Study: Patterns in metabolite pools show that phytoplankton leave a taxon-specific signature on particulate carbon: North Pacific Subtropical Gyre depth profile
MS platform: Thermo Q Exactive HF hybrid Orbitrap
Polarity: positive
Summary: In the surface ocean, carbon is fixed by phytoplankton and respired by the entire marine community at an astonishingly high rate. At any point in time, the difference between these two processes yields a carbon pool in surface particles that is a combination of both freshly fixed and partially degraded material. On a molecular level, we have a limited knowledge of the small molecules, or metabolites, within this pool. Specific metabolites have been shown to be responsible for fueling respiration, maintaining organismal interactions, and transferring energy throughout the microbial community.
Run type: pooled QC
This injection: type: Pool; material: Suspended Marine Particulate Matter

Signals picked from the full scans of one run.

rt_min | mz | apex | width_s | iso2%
1.20 | 129.055 | 6.4e4 | 4 | -
1.20 | 185.117 | 5.8e4 | 9 | -
1.20 | 97.029 | 5.7e4 | 9 | -
1.20 | 294.145 | 5.3e4 | 3 | -
1.20 | 153.055 | 4.9e4 | 4 | -
1.20 | 211.062 | 4.2e4 | 5 | -
1.20 | 173.081 | 4.1e4 | 3 | -
1.20 | 135.048 | 3.6e4 | 4 | -
1.21 | 119.061 | 1.1e5 | 6 | -
1.21 | 92.071 | 4.9e4 | 8 | -
1.22 | 322.188 | 1.2e5 | 3 | -
1.22 | 239.103 | 6.3e4 | 4 | -
1.22 | 160.097 | 5.0e4 | 16 | -
1.22 | 399.347 | 4.3e4 | 7 | -
1.22 | 157.084 | 5.4e5 | 2 | -
1.22 | 137.046 | 4.3e5 | 2 | -
1.22 | 261.145 | 2.8e5 | 6 | -
1.22 | 275.075 | 9.8e4 | 2 | -
1.22 | 120.085 | 4.6e4 | 3 | -
1.22 | 183.138 | 4.5e4 | 2 | -
1.22 | 209.154 | 4.5e4 | 5 | -
1.23 | 259.202 | 1.2e5 | 3 | -
1.23 | 149.056 | 4.4e4 | 9 | -
1.23 | 151.112 | 4.0e4 | 7 | -
1.23 | 264.047 | 3.8e4 | 3 | -
1.23 | 150.051 | 3.8e4 | 2 | -
1.24 | 135.102 | 2.5e5 | 3 | -
1.24 | 213.078 | 4.4e4 | 10 | -
1.24 | 197.023 | 3.6e4 | 5 | -
1.24 | 359.229 | 4.3e4 | 3 | -
1.24 | 171.077 | 3.8e4 | 4 | -
1.24 | 135.117 | 3.8e4 | 2 | -
1.25 | 194.118 | 6.2e5 | 4 | -
1.25 | 123.055 | 1.8e5 | 2 | -
1.25 | 124.076 | 5.6e4 | 2 | -
1.26 | 180.096 | 5.0e4 | 9 | -
1.27 | 296.606 | 1.8e5 | 3 | -
1.27 | 201.147 | 8.1e4 | 3 | -
1.27 | 241.216 | 4.7e4 | 9 | -
1.27 | 217.180 | 3.6e4 | 2 | -
1.27 | 226.093 | 2.4e5 | 3 | -
1.27 | 119.049 | 7.5e4 | 3 | -
1.27 | 131.574 | 7.1e4 | 2 | -
1.27 | 203.077 | 6.9e4 | 3 | -
1.27 | 249.185 | 6.5e4 | 32 | -
1.27 | 209.154 | 4.8e4 | 7 | -
1.27 | 519.140 | 4.0e4 | 10 | -
1.27 | 245.936 | 3.6e4 | 11 | -
1.27 | 226.975 | 3.6e4 | 5 | -
1.28 | 99.081 | 3.1e5 | 5 | -
1.28 | 122.569 | 2.8e5 | 2 | -
1.28 | 111.061 | 1.8e5 | 3 | -
1.28 | 110.522 | 1.1e5 | 2 | -
1.28 | 130.557 | 1.1e5 | 2 | -
1.28 | 185.066 | 8.7e4 | 3 | -
1.28 | 242.070 | 7.8e4 | 2 | -
1.28 | 253.118 | 7.5e4 | 4 | -
1.28 | 139.563 | 6.9e4 | 3 | -
1.28 | 130.967 | 4.4e4 | 2 | -
1.28 | 168.051 | 4.3e4 | 3 | -
1.28 | 160.018 | 4.3e4 | 4 | -
1.28 | 123.055 | 2.0e5 | 2 | -
1.28 | 129.055 | 5.4e4 | 6 | -
1.28 | 141.102 | 3.9e4 | 4 | -
1.29 | 268.176 | 1.4e5 | 3 | -
1.29 | 223.118 | 1.1e5 | 5 | -
1.29 | 214.115 | 8.8e4 | 13 | -
1.29 | 205.107 | 5.8e4 | 1 | -
1.30 | 252.046 | 3.8e4 | 3 | -
1.30 | 174.149 | 6.7e4 | 3 | -
1.30 | 264.047 | 5.1e4 | 11 | -
1.30 | 283.129 | 5.0e4 | 2 | -
1.30 | 364.118 | 3.9e4 | 5 | -
1.30 | 109.065 | 3.8e4 | 9 | -
1.30 | 195.102 | 3.6e4 | 7 | -
1.31 | 216.095 | 2.0e5 | 38 | -
1.31 | 183.101 | 6.4e4 | 16 | -
1.31 | 151.112 | 4.3e4 | 21 | -
1.31 | 115.964 | 4.1e4 | 6 | -
1.31 | 239.149 | 6.2e5 | 3 | -
1.31 | 284.207 | 4.5e5 | 3 | -
1.31 | 256.176 | 1.7e5 | 3 | -
1.31 | 110.522 | 1.2e5 | 4 | -
1.31 | 154.061 | 4.2e4 | 3 | -
1.32 | 275.110 | 1.6e5 | 3 | -
1.32 | 171.102 | 6.4e4 | 7 | -
1.32 | 171.124 | 4.2e4 | 2 | -
1.32 | 310.140 | 3.9e4 | 4 | -
1.33 | 152.057 | 5.3e5 | 2 | -
1.33 | 268.104 | 2.9e5 | 2 | -
1.33 | 290.086 | 7.8e4 | 2 | -
1.33 | 287.110 | 4.4e4 | 2 | -
1.33 | 162.087 | 4.4e4 | 8 | -
1.33 | 122.037 | 4.8e5 | 2 | -
1.33 | 123.056 | 4.6e5 | 7 | -
1.33 | 159.011 | 2.3e5 | 2 | -
1.33 | 141.047 | 2.2e5 | 2 | -
1.33 | 124.040 | 2.0e5 | 1 | -
1.33 | 143.107 | 1.6e5 | 9 | -
1.33 | 240.181 | 1.4e5 | 2 | -
1.33 | 186.185 | 1.2e5 | 165 | -
1.33 | 139.075 | 1.0e5 | 145 | -
1.33 | 167.107 | 9.6e4 | 97 | -
1.33 | 162.008 | 7.6e4 | 12 | -
1.33 | 201.110 | 7.3e4 | 2 | -
1.33 | 125.082 | 7.0e4 | 67 | -
1.33 | 148.027 | 5.6e4 | 12 | -
1.33 | 144.066 | 5.6e4 | 16 | -
1.33 | 211.062 | 4.9e4 | 11 | -
1.33 | 213.077 | 4.3e4 | 98 | -
1.33 | 172.170 | 4.2e4 | 76 | -
1.34 | 305.121 | 1.6e5 | 4 | -
1.34 | 183.988 | 7.2e4 | 1 | -
1.34 | 223.108 | 5.9e4 | 2 | -
1.34 | 146.961 | 5.1e4 | 15 | -
1.34 | 129.979 | 4.1e4 | 5 | -
1.34 | 221.008 | 4.1e4 | 11 | -
1.34 | 167.093 | 4.0e4 | 6 | -
1.34 | 201.147 | 1.1e5 | 2 | -
1.34 | 294.000 | 3.8e4 | 2 | -
1.35 | 126.006 | 5.4e4 | 6 | -
1.35 | 232.154 | 8.2e4 | 4 | -
1.36 | 170.041 | 4.1e4 | 12 | -
1.36 | 311.124 | 1.1e5 | 4 | -
1.36 | 174.064 | 6.2e4 | 1 | -
1.36 | 210.082 | 5.2e4 | 2 | -
1.36 | 226.137 | 4.8e4 | 2 | -
1.36 | 171.076 | 4.1e4 | 4 | -
1.36 | 238.130 | 3.7e4 | 4 | -
1.36 | 142.007 | 3.4e4 | 3 | -
1.37 | 237.124 | 9.1e4 | 4 | -
1.37 | 181.574 | 5.3e4 | 3 | -
1.37 | 91.028 | 4.4e4 | 6 | -
1.37 | 217.180 | 3.7e4 | 4 | -
1.37 | 165.983 | 3.5e4 | 2 | -
1.37 | 147.053 | 5.8e5 | 2 | -
1.37 | 127.050 | 3.8e5 | 3 | -
1.37 | 183.988 | 6.7e4 | 3 | -
1.37 | 178.073 | 6.5e4 | 1 | -
1.37 | 141.102 | 4.7e4 | 17 | -
1.38 | 208.133 | 1.7e5 | 3 | -
1.38 | 110.522 | 1.5e5 | 2 | -
1.38 | 170.129 | 1.2e5 | 3 | -
1.38 | 281.840 | 6.1e4 | 3 | -
1.38 | 186.124 | 4.1e4 | 6 | -
1.39 | 288.142 | 1.8e5 | 3 | -
1.39 | 266.160 | 1.3e5 | 2 | -
1.39 | 97.040 | 8.7e4 | 142 | -
1.39 | 189.959 | 4.2e4 | 3 | -
1.39 | 141.984 | 3.9e4 | 5 | -
1.39 | 238.068 | 3.7e4 | 4 | -
1.39 | 185.104 | 3.6e4 | 6 | -
1.39 | 211.170 | 3.5e4 | 5 | -
1.40 | 289.126 | 1.2e5 | 3 | -
1.41 | 181.122 | 5.4e4 | 72 | -
1.41 | 266.101 | 4.6e4 | 3 | -
1.41 | 111.044 | 2.5e5 | 1 | -
1.41 | 113.024 | 2.2e5 | 1 | -
1.41 | 129.055 | 1.0e5 | 3 | -
1.41 | 169.086 | 7.6e4 | 158 | -
1.41 | 171.102 | 6.6e4 | 6 | -
1.41 | 173.081 | 5.0e4 | 8 | -
1.41 | 134.064 | 4.4e4 | 6 | -
1.41 | 97.029 | 4.1e4 | 2 | -
1.41 | 256.821 | 4.0e4 | 2 | -
1.41 | 121.101 | 3.6e4 | 1 | -
1.41 | 201.074 | 3.5e4 | 6 | -
1.41 | 199.133 | 3.5e4 | 2 | -
1.42 | 345.202 | 6.9e4 | 4 | -
1.42 | 364.118 | 3.7e4 | 7 | -
1.43 | 229.658 | 4.4e4 | 2 | -
1.43 | 299.258 | 4.2e4 | 7 | -
1.43 | 209.154 | 3.8e4 | 7 | -
1.43 | 130.967 | 3.6e4 | 2 | -
1.43 | 200.038 | 1.5e5 | 3 | -
1.43 | 183.989 | 8.1e4 | 6 | -
1.43 | 162.008 | 7.0e4 | 5 | -
1.43 | 153.102 | 5.3e4 | 9 | -
1.43 | 227.201 | 4.4e4 | 36 | -
1.43 | 183.945 | 4.1e4 | 4 | -
1.43 | 269.211 | 3.7e4 | 4 | -
1.43 | 122.060 | 3.5e4 | 5 | -
1.44 | 151.098 | 3.8e4 | 3 | -
1.44 | 173.117 | 3.6e4 | 5 | -
1.44 | 148.019 | 3.4e4 | 4 | -
1.44 | 171.063 | 3.4e4 | 7 | -
1.45 | 110.522 | 1.4e5 | 4 | -
1.45 | 127.050 | 2.0e5 | 5 | -
1.45 | 144.138 | 9.1e4 | 4 | -
1.45 | 139.087 | 5.6e4 | 146 | -
1.45 | 135.081 | 4.2e4 | 13 | -
1.45 | 206.140 | 4.0e4 | 10 | -
1.45 | 120.056 | 3.9e4 | 10 | -
1.47 | 246.037 | 7.8e4 | 2 | -
1.47 | 230.060 | 6.6e4 | 2 | -
1.47 | 125.108 | 3.8e4 | 7 | -
1.48 | 141.047 | 2.9e5 | 1 | -
1.48 | 109.029 | 1.8e5 | 1 | -
1.48 | 283.263 | 5.8e4 | 102 | -
1.48 | 170.081 | 5.4e4 | 5 | -
1.48 | 153.055 | 3.9e4 | 5 | -
1.48 | 121.102 | 3.5e4 | 6 | -
1.50 | 214.901 | 5.0e4 | 6 | -
1.50 | 241.216 | 4.6e4 | 6 | -
1.50 | 141.127 | 3.6e4 | 4 | -
1.50 | 183.138 | 3.6e4 | 3 | -
1.50 | 127.050 | 2.2e5 | 6 | -
1.50 | 110.522 | 1.5e5 | 3 | -
1.50 | 229.155 | 7.9e4 | 8 | -
1.50 | 185.117 | 5.1e4 | 17 | -
1.50 | 103.032 | 3.5e4 | 4 | -
1.50 | 146.081 | 3.5e4 | 3 | -
1.51 | 253.118 | 1.6e5 | 5 | -
1.51 | 183.988 | 8.4e4 | 6 | -
1.51 | 240.181 | 4.5e4 | 3 | -
1.51 | 226.137 | 4.0e4 | 2 | -
1.51 | 97.029 | 3.8e4 | 4 | -
1.51 | 173.081 | 3.8e4 | 4 | -
1.51 | 178.109 | 3.8e4 | 2 | -
1.51 | 165.091 | 3.5e4 | 4 | -
1.51 | 183.088 | 3.5e4 | 6 | -
1.51 | 269.211 | 3.3e4 | 3 | -
1.51 | 193.013 | 1.1e5 | 3 | -
1.52 | 181.127 | 4.4e4 | 2 | -
1.52 | 187.119 | 4.2e4 | 8 | -
1.52 | 354.089 | 3.8e4 | 3 | -
1.52 | 110.522 | 1.8e5 | 1 | -
1.52 | 180.136 | 4.9e4 | 4 | -
1.53 | 201.110 | 5.0e4 | 3 | -
1.53 | 148.019 | 4.0e4 | 4 | -
1.53 | 223.108 | 1.5e5 | 5 | -
1.54 | 110.522 | 1.7e5 | 1 | -
1.54 | 283.087 | 4.9e4 | 2 | -
1.54 | 178.991 | 3.7e4 | 10 | -
1.55 | 196.083 | 3.7e5 | 3 | -
1.55 | 212.078 | 3.5e4 | 1 | -
1.56 | 194.068 | 9.7e4 | 3 | -
1.56 | 280.129 | 4.7e4 | 5 | -
1.56 | 231.171 | 2.2e5 | 5 | -
1.56 | 294.179 | 1.5e5 | 3 | -
1.57 | 124.041 | 6.7e5 | 5 | -
1.57 | 159.969 | 3.9e5 | 17 | -
1.57 | 141.959 | 3.7e5 | 126 | -
1.57 | 156.991 | 3.6e5 | 1 | -
1.57 | 110.522 | 3.5e5 | 3 | -
1.57 | 112.018 | 3.4e5 | 2 | -
1.57 | 139.988 | 3.3e5 | 1 | -
1.57 | 213.983 | 3.1e5 | 8 | -
1.57 | 174.954 | 3.0e5 | 27 | -
1.57 | 109.023 | 2.6e5 | 8 | -
1.57 | 180.990 | 1.5e5 | 162 | -
1.57 | 115.964 | 1.5e5 | 1 | -
1.57 | 128.951 | 1.2e5 | 229 | -
1.57 | 158.986 | 1.2e5 | 3 | -
1.57 | 167.999 | 1.2e5 | 2 | -
1.57 | 141.984 | 1.2e5 | 2 | -
1.57 | 131.534 | 1.1e5 | 4 | -
1.57 | 218.975 | 1.1e5 | 3 | -
1.57 | 111.969 | 1.0e5 | 34 | -
1.57 | 186.981 | 9.8e4 | 2 | -
1.57 | 99.513 | 9.5e4 | 4 | -
1.57 | 215.980 | 9.2e4 | 17 | -
1.57 | 170.985 | 8.9e4 | 128 | -
1.57 | 260.001 | 8.7e4 | 3 | -
1.57 | 149.941 | 7.0e4 | 47 | -
1.57 | 129.979 | 6.0e4 | 34 | -
1.57 | 111.541 | 5.7e4 | 77 | -
1.57 | 170.961 | 5.6e4 | 2 | -
1.57 | 99.014 | 5.3e4 | 3 | -
1.58 | 113.024 | 1.8e5 | 2 | -
1.58 | 200.038 | 1.8e5 | 2 | -
1.58 | 176.972 | 1.4e5 | 166 | -
1.58 | 171.099 | 1.1e5 | 4 | -
1.58 | 190.119 | 4.1e4 | 6 | -
1.58 | 93.070 | 3.6e4 | 4 | -
1.58 | 197.117 | 3.5e4 | 3 | -
1.58 | 116.053 | 3.5e4 | 2 | -
1.58 | 117.055 | 1.1e5 | 4 | -
1.58 | 120.081 | 4.9e4 | 9 | -
1.59 | 158.961 | 4.2e5 | 251 | -
1.59 | 197.993 | 3.7e4 | 5 | -
1.60 | 204.136 | 5.1e4 | 1 | -
1.60 | 130.967 | 4.2e4 | 20 | -
1.61 | 124.041 | 4.8e5 | 4 | -
1.61 | 148.977 | 9.0e4 | 140 | -
1.61 | 183.138 | 4.8e4 | 11 | -
1.61 | 239.149 | 4.0e4 | 3 | -
1.61 | 110.522 | 1.6e5 | 1 | -
1.61 | 160.072 | 5.2e4 | 148 | -
1.61 | 195.138 | 3.9e4 | 7 | -
1.61 | 189.959 | 3.7e4 | 7 | -
1.62 | 305.100 | 1.6e5 | 4 | -
1.62 | 300.165 | 1.1e5 | 3 | -
1.62 | 303.105 | 9.1e4 | 6 | -
1.62 | 328.197 | 6.8e4 | 3 | -
1.62 | 136.075 | 5.5e4 | 14 | -
1.62 | 158.081 | 3.4e4 | 7 | -
1.62 | 249.133 | 6.1e5 | 4 | -
1.62 | 99.045 | 2.5e5 | 6 | -
1.62 | 310.186 | 1.0e5 | 4 | -
1.62 | 241.216 | 5.0e4 | 144 | -
1.62 | 351.213 | 3.9e4 | 2 | -
1.62 | 356.192 | 3.7e4 | 2 | -
1.63 | 194.068 | 4.8e5 | 2 | -
1.63 | 300.202 | 2.8e5 | 3 | -
1.63 | 328.233 | 2.3e5 | 3 | -
1.63 | 153.049 | 8.7e4 | 3 | -
1.63 | 344.192 | 6.9e4 | 4 | -
1.63 | 347.132 | 6.3e4 | 3 | -
1.63 | 321.116 | 3.9e4 | 3 | -
1.63 | 326.181 | 3.8e4 | 4 | -
1.63 | 305.157 | 4.2e5 | 3 | -
1.63 | 283.175 | 2.7e5 | 3 | -
1.63 | 216.096 | 2.0e5 | 38 | -
1.63 | 141.047 | 1.7e5 | 2 | -
1.63 | 180.575 | 8.7e4 | 3 | -
1.63 | 294.145 | 8.0e4 | 5 | -
1.63 | 210.019 | 4.5e4 | 26 | -
1.64 | 127.050 | 2.0e5 | 14 | -
1.64 | 237.124 | 1.6e5 | 5 | -
1.64 | 399.347 | 5.0e4 | 182 | -
1.64 | 211.062 | 4.5e4 | 3 | -
1.64 | 122.060 | 3.8e4 | 3 | -
1.64 | 93.070 | 4.2e4 | 5 | -
1.64 | 519.140 | 3.7e4 | 3 | -
1.64 | 96.069 | 3.7e4 | 4 | -
1.66 | 124.041 | 4.1e5 | 32 | -
1.66 | 110.522 | 1.9e5 | 6 | -
1.66 | 124.044 | 1.2e5 | 32 | -
1.66 | 267.134 | 9.1e4 | 4 | -
1.66 | 319.136 | 5.7e4 | 3 | -
1.66 | 349.147 | 5.1e4 | 5 | -
1.66 | 249.674 | 4.8e4 | 2 | -
1.66 | 314.181 | 4.5e4 | 2 | -
1.66 | 98.014 | 3.6e4 | 1 | -
1.66 | 166.046 | 3.4e4 | 4 | -
1.67 | 211.170 | 3.9e4 | 23 | -
1.67 | 99.014 | 3.4e4 | 3 | -
1.67 | 279.159 | 8.7e4 | 199 | -
1.67 | 146.129 | 7.4e4 | 160 | -
1.67 | 302.196 | 6.4e4 | 3 | -
1.67 | 173.081 | 4.3e4 | 17 | -
1.67 | 151.112 | 4.0e4 | 3 | -
1.67 | 106.087 | 3.4e4 | 4 | -
1.68 | 127.039 | 6.4e5 | 1 | -
1.68 | 103.051 | 3.5e5 | 183 | -
1.68 | 157.086 | 8.3e4 | 8 | -
1.68 | 101.035 | 7.1e4 | 178 | -
1.68 | 171.102 | 6.8e4 | 13 | -
1.68 | 175.097 | 6.3e4 | 5 | -
1.68 | 123.081 | 4.7e4 | 36 | -
1.68 | 133.086 | 4.5e4 | 8 | -
1.69 | 94.546 | 2.7e5 | 6 | -
1.69 | 259.115 | 1.2e5 | 4 | -
1.69 | 282.191 | 5.8e4 | 3 | -
1.69 | 180.575 | 8.3e4 | 6 | -
1.69 | 219.123 | 4.2e4 | 3 | -
1.70 | 299.258 | 4.4e4 | 15 | -
1.70 | 183.088 | 4.0e4 | 2 | -
1.70 | 223.097 | 3.5e4 | 2 | -
1.70 | 281.150 | 8.4e4 | 5 | -
1.70 | 214.901 | 6.6e4 | 17 | -
1.70 | 213.283 | 6.5e4 | 17 | -
1.70 | 218.975 | 3.3e4 | 15 | -
1.72 | 95.546 | 3.6e4 | 4 | -
1.72 | 196.550 | 4.2e4 | 13 | -
1.73 | 124.051 | 5.0e4 | 155 | -
1.73 | 206.140 | 4.2e4 | 15 | -
1.73 | 160.097 | 4.1e4 | 6 | -
1.73 | 173.117 | 3.5e4 | 3 | -
1.73 | 199.097 | 3.4e4 | 3 | -
1.73 | 202.082 | 4.0e4 | 15 | -
1.73 | 148.019 | 3.8e4 | 11 | -
1.73 | 200.103 | 3.4e4 | 3 | -
1.74 | 110.522 | 1.8e5 | 1 | -
1.74 | 295.129 | 1.5e5 | 5 | -
1.74 | 204.136 | 8.3e4 | 2 | -
1.74 | 104.090 | 5.6e4 | 138 | -
1.74 | 147.113 | 3.9e4 | 21 | -
1.74 | 165.091 | 3.8e4 | 6 | -
1.74 | 215.164 | 3.5e4 | 9 | -
1.75 | 134.064 | 7.0e4 | 9 | -
1.75 | 237.075 | 4.5e4 | 11 | -
1.75 | 195.138 | 4.0e4 | 7 | -
1.76 | 171.101 | 5.7e4 | 3 | -
1.77 | 110.522 | 2.0e5 | 11 | -
1.77 | 180.575 | 6.8e4 | 3 | -
1.77 | 218.139 | 5.6e4 | 3 | -
1.77 | 393.291 | 5.3e4 | 112 | -
1.77 | 178.109 | 3.7e4 | 6 | -
1.77 | 183.088 | 3.5e4 | 3 | -
1.77 | 98.014 | 4.2e4 | 5 | -
1.78 | 129.054 | 4.5e4 | 3 | -
1.78 | 96.069 | 4.3e4 | 5 | -
1.78 | 211.062 | 3.4e4 | 9 | -
1.78 | 215.125 | 1.3e5 | 6 | -
1.79 | 114.074 | 1.3e5 | 8 | -
1.80 | 152.042 | 3.8e4 | 3 | -
1.80 | 200.103 | 3.4e4 | 4 | -
1.81 | 180.160 | 1.9e5 | 1 | -
